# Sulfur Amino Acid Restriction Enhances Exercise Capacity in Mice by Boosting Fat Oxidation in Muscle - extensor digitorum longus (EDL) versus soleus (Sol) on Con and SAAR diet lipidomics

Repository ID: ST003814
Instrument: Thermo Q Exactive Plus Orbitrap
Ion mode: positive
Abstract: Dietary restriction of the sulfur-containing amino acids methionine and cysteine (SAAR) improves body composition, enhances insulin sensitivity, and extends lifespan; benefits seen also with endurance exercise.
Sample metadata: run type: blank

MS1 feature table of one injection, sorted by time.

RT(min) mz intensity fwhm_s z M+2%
19.06 870.738 1.2e5 15 - -
19.06 842.720 1.1e5 10 - -
19.06 920.790 1.0e5 17 - -
19.06 279.231 9.5e4 119 - -
19.06 388.253 9.4e4 381 - -
19.06 796.738 8.1e4 18 - -
19.06 892.795 7.1e4 8 - -
19.09 755.421 6.1e4 11 - -
19.11 875.592 1.1e5 8 - -
19.11 908.863 6.1e4 7 - -
19.11 707.028 5.7e4 8 - -
19.13 896.754 1.4e5 15 - -
19.13 918.811 9.6e4 10 - -
19.13 736.751 9.1e4 8 - -
19.13 708.027 7.8e4 50 - -
19.13 669.509 7.0e4 10 - -
19.13 550.217 6.6e4 31 - -
19.13 444.331 6.1e4 10 - -
19.16 868.737 1.7e5 13 1 -
19.16 559.544 9.0e4 11 - -
19.16 875.787 6.8e4 8 - -
19.18 521.529 1.1e5 17 - -
19.18 538.555 9.3e4 7 - -
19.18 508.456 8.2e4 6 - -
19.18 299.164 6.8e4 6 - -
19.18 552.483 6.3e4 6 - -
19.18 394.352 6.2e4 14 - -
19.20 863.788 9.1e4 18 - -
19.20 640.534 7.8e4 32 - -
19.20 757.701 7.5e4 24 - -
19.20 424.211 7.5e4 31 - -
19.20 671.342 7.4e4 13 - -
19.23 922.769 1.9e5 13 1 -
19.23 870.507 1.1e5 6 - -
19.23 894.586 1.1e5 11 - -
19.23 488.321 8.5e4 46 - -
19.23 723.510 8.1e4 22 - -
19.23 490.227 7.7e4 13 - -
19.23 584.472 7.0e4 84 - -
19.23 625.575 6.9e4 24 - -
19.23 372.346 5.9e4 7 - -
19.25 947.630 1.4e5 11 1 -
19.25 547.544 1.3e5 18 - -
19.25 977.776 1.1e5 15 1 -
19.25 660.352 9.5e4 11 - -
19.25 334.185 7.8e4 73 - -
19.25 766.553 6.2e4 7 - -
19.25 528.410 6.2e4 25 - -
19.30 610.184 8.1e4 17 - -
19.30 830.720 7.9e4 11 - -
19.30 900.800 6.9e4 13 - -
19.32 948.786 1.6e5 13 - -
19.32 602.586 1.3e5 13 - -
19.32 735.435 8.8e4 11 - -
19.32 378.211 7.1e4 34 - -
19.32 654.639 7.1e4 7 - -
19.32 502.337 7.0e4 24 - -
19.34 888.800 1.2e5 18 1 -
19.34 311.313 8.6e4 31 - -
19.34 749.077 8.0e4 14 - -
19.34 396.228 7.3e4 21 - -
19.37 922.806 1.3e5 15 - -
19.37 620.518 7.6e4 60 - -
19.37 256.263 7.4e4 59 - -
19.37 484.384 7.4e4 14 - -
19.39 839.787 1.3e5 10 - -
19.39 948.967 1.0e5 15 - -
19.39 743.722 8.0e4 46 - -
19.39 432.295 7.3e4 10 - -
19.39 596.509 7.0e4 118 - -
19.39 280.263 6.6e4 14 - -
19.39 678.362 6.5e4 20 - -
19.41 739.747 8.3e4 53 - -
19.41 658.510 8.3e4 216 - -
19.41 518.332 7.8e4 18 - -
19.41 707.028 6.9e4 13 - -
19.41 604.405 6.0e4 8 - -
19.44 823.752 9.0e4 20 - -
19.44 860.666 7.1e4 15 - -
19.44 761.723 7.0e4 8 - -
19.44 779.592 6.9e4 29 - -
19.44 671.328 6.1e4 11 - -
19.46 552.571 1.8e5 15 - -
19.46 585.240 9.2e4 186 - -
19.46 383.330 7.2e4 17 - -
19.46 283.282 6.3e4 8 - -
19.48 924.784 1.4e5 13 1 -
19.48 848.666 9.1e4 102 - -
19.48 816.638 8.5e4 55 - -
19.48 576.373 7.8e4 43 - -
19.48 462.264 7.4e4 34 - -
19.48 418.279 7.2e4 17 - -
19.51 979.792 2.0e5 14 1 -
19.51 535.544 1.9e5 17 - -
19.51 284.294 7.2e4 38 - -
19.53 950.800 1.1e5 11 - -
19.55 852.801 2.2e5 21 1 -
19.55 858.752 1.6e5 18 1 -
19.55 693.710 1.2e5 10 - -
19.55 694.717 1.1e5 38 - -
19.55 731.656 7.0e4 11 - -
19.55 263.236 6.2e4 10 - -
19.60 920.769 9.4e4 8 - -
19.60 693.686 8.7e4 25 - -
19.62 604.602 2.3e5 17 1 -
19.62 532.347 8.0e4 17 - -
19.62 272.185 7.4e4 7 - -
19.62 484.384 6.8e4 22 - -
19.65 928.832 1.6e5 15 1 -
19.65 849.768 1.1e5 29 - -
19.65 921.615 1.0e5 10 - -
19.65 299.163 7.3e4 18 - -
19.65 860.665 6.3e4 7 - -
19.67 549.560 1.3e5 15 - -
19.67 504.316 6.5e4 7 - -
19.69 566.586 1.4e5 13 - -
19.69 779.592 1.0e5 10 - -
19.69 534.451 7.9e4 91 - -
19.69 266.283 6.3e4 18 - -
19.72 954.847 1.3e5 13 1 -
19.72 877.724 1.2e5 8 - -
19.72 311.313 8.2e4 39 - -
19.72 749.077 6.9e4 10 - -
19.72 396.228 6.3e4 10 - -
19.72 548.378 5.9e4 14 - -
19.74 922.784 1.1e5 17 - -
19.74 536.165 6.9e4 8 - -
19.76 592.602 2.4e5 13 - -
19.76 879.819 2.0e5 28 - -
19.76 630.617 1.0e5 8 - -
19.76 523.471 9.4e4 27 - -
19.76 620.518 8.0e4 10 - -
19.76 502.411 7.5e4 14 - -
19.76 639.581 7.4e4 15 - -
19.76 720.410 6.3e4 17 - -
19.79 977.856 9.6e4 13 - -
19.79 761.723 7.6e4 49 - -
19.79 658.510 7.1e4 17 - -
19.81 968.862 1.1e5 6 - -
19.81 360.207 9.0e4 112 - -
19.81 684.577 7.4e4 29 - -
19.81 923.789 6.8e4 11 - -
19.81 494.331 6.6e4 11 - -
19.81 671.342 5.8e4 10 - -
19.83 926.817 8.4e4 6 - -
19.86 504.352 9.2e4 80 - -
19.86 696.685 7.5e4 11 - -
19.90 290.159 7.2e4 15 - -
19.93 886.784 1.7e5 20 1 -
19.93 750.075 9.3e4 129 - -
19.93 549.487 8.7e4 8 - -
19.93 640.534 7.2e4 27 - -
19.95 880.832 1.6e5 36 1 -
19.95 518.368 8.3e4 69 - -
19.95 263.236 7.6e4 14 - -
19.95 925.804 7.1e4 11 - -
19.95 382.170 7.0e4 13 - -
19.97 580.602 1.9e5 14 1 -
19.97 853.724 1.3e5 8 - -
19.97 721.741 1.3e5 10 - -
19.97 563.575 1.2e5 18 - -
19.97 418.278 7.7e4 28 - -
19.97 534.363 7.5e4 25 - -
19.97 646.378 7.3e4 11 - -
19.97 753.566 7.3e4 14 - -
19.97 779.592 6.4e4 10 - -
20.00 589.591 2.0e5 11 - -
20.00 708.027 7.8e4 62 - -
20.00 272.185 7.8e4 35 - -
20.00 602.353 6.9e4 8 - -
20.00 546.363 6.7e4 8 - -
20.00 478.301 6.4e4 10 - -
20.02 879.740 2.0e5 10 - -
20.02 964.737 2.0e5 15 1 -
20.02 924.801 1.1e5 14 - -
20.02 589.947 9.4e4 36 - -
20.02 731.656 8.9e4 28 - -
20.02 805.722 7.1e4 11 - -
20.04 710.024 8.3e4 49 - -
20.07 959.882 1.1e5 8 - -
20.07 597.450 8.8e4 24 - -
20.07 749.077 8.5e4 17 - -
20.09 905.755 1.5e5 10 1 -
20.09 430.258 9.3e4 29 - -
20.11 970.878 2.2e5 10 1 -
20.11 982.879 1.4e5 10 - -
20.11 965.911 7.9e4 62 - -
20.14 928.832 1.5e5 11 1 -
20.14 594.618 1.1e5 18 - -
20.14 562.357 6.1e4 34 - -
20.16 707.028 7.3e4 13 - -
20.16 816.639 7.0e4 8 - -
20.16 488.395 6.3e4 7 - -
20.18 908.863 1.6e5 29 1 -
20.18 252.167 9.1e4 8 - -
20.18 504.316 7.8e4 39 - -
20.18 284.294 7.1e4 24 - -
20.18 972.820 6.8e4 8 - -
20.21 462.264 1.1e5 63 - -
20.21 620.518 1.0e5 52 - -
20.21 577.591 9.9e4 11 - -
20.21 290.081 7.7e4 46 - -
20.21 484.384 7.4e4 29 - -
20.21 658.997 7.3e4 11 - -
20.21 283.282 7.1e4 38 - -
20.21 526.279 6.3e4 8 - -
20.23 906.847 1.9e5 34 1 -
20.23 926.816 1.7e5 11 - -
20.23 829.722 8.0e4 10 - -
20.23 699.360 6.9e4 18 - -
20.25 620.633 1.5e5 15 - -
20.25 739.574 1.0e5 11 - -
20.25 626.590 8.7e4 245 - -
20.25 679.634 8.1e4 25 - -
20.28 551.503 1.4e5 20 - -
20.28 597.449 8.3e4 36 - -
20.28 480.185 8.0e4 10 - -
20.28 667.689 7.8e4 31 - -
20.28 448.253 7.0e4 15 - -
20.28 432.280 6.2e4 20 - -
20.28 506.295 6.2e4 18 - -
20.30 855.740 1.2e5 6 - -
20.30 772.613 8.1e4 25 - -
20.30 453.224 7.2e4 10 - -
20.30 548.379 6.4e4 18 - -
20.32 934.878 1.6e5 15 1 -
20.32 577.518 1.3e5 15 - -
20.32 684.577 8.4e4 14 - -
20.32 646.378 8.0e4 13 - -
20.32 767.582 7.2e4 55 - -
20.32 516.352 7.1e4 13 - -
20.35 881.755 1.8e5 11 1 -
20.35 490.301 7.3e4 28 - -
20.35 914.815 7.0e4 6 - -
20.37 693.686 8.4e4 21 - -
20.37 256.263 8.4e4 21 - -
20.39 960.892 1.7e5 13 1 -
20.39 471.213 8.3e4 21 - -
20.39 664.643 7.0e4 14 - -
20.39 508.347 6.8e4 14 - -
20.42 603.534 9.8e4 13 - -
20.44 907.771 2.3e5 13 1 -
20.44 986.908 1.2e5 6 1 -
20.44 944.863 9.6e4 8 - -
20.44 916.832 6.6e4 6 - -
20.44 392.227 6.5e4 21 - -
20.46 617.622 7.5e4 8 - -
20.49 634.649 2.0e5 18 1 -
20.51 608.633 1.5e5 21 - -
20.51 591.606 1.1e5 14 - -
20.51 893.835 7.2e4 11 - -
20.53 796.130 6.9e4 21 - -
20.53 791.706 6.4e4 11 - -
20.56 693.011 8.2e4 34 - -
20.56 492.316 7.2e4 25 - -
20.56 642.601 7.1e4 21 - -
20.58 494.331 7.7e4 13 - -
20.58 848.667 7.4e4 32 - -
20.58 378.198 5.9e4 8 - -
20.60 666.617 9.7e4 8 - -
20.60 430.258 8.4e4 32 - -
20.60 441.153 6.5e4 18 - -
20.63 488.321 9.1e4 24 - -
20.63 702.400 8.8e4 39 - -
20.63 795.707 7.0e4 13 - -
20.63 476.285 6.9e4 13 - -
20.63 520.436 6.7e4 15 - -
20.63 707.027 6.5e4 18 - -
20.65 622.648 9.7e4 18 - -
20.65 277.179 6.5e4 13 - -
20.68 916.831 9.4e4 18 - -
20.68 546.363 7.6e4 11 - -
20.68 480.185 6.6e4 13 - -
20.70 922.879 1.2e5 13 - -
20.70 584.472 6.1e4 6 - -
20.72 816.638 7.3e4 28 - -
20.72 936.894 7.2e4 8 - -
20.75 805.723 8.5e4 32 - -
20.75 424.210 8.0e4 8 - -
20.75 641.596 6.5e4 11 - -
20.75 779.592 5.4e4 10 - -
20.77 960.894 1.1e5 10 - -
20.79 948.893 8.8e4 11 - -
20.79 548.379 7.9e4 10 - -
20.82 797.740 6.5e4 8 - -
20.82 362.216 5.6e4 8 - -
20.84 714.684 5.8e4 13 - -
20.86 448.253 7.0e4 18 - -
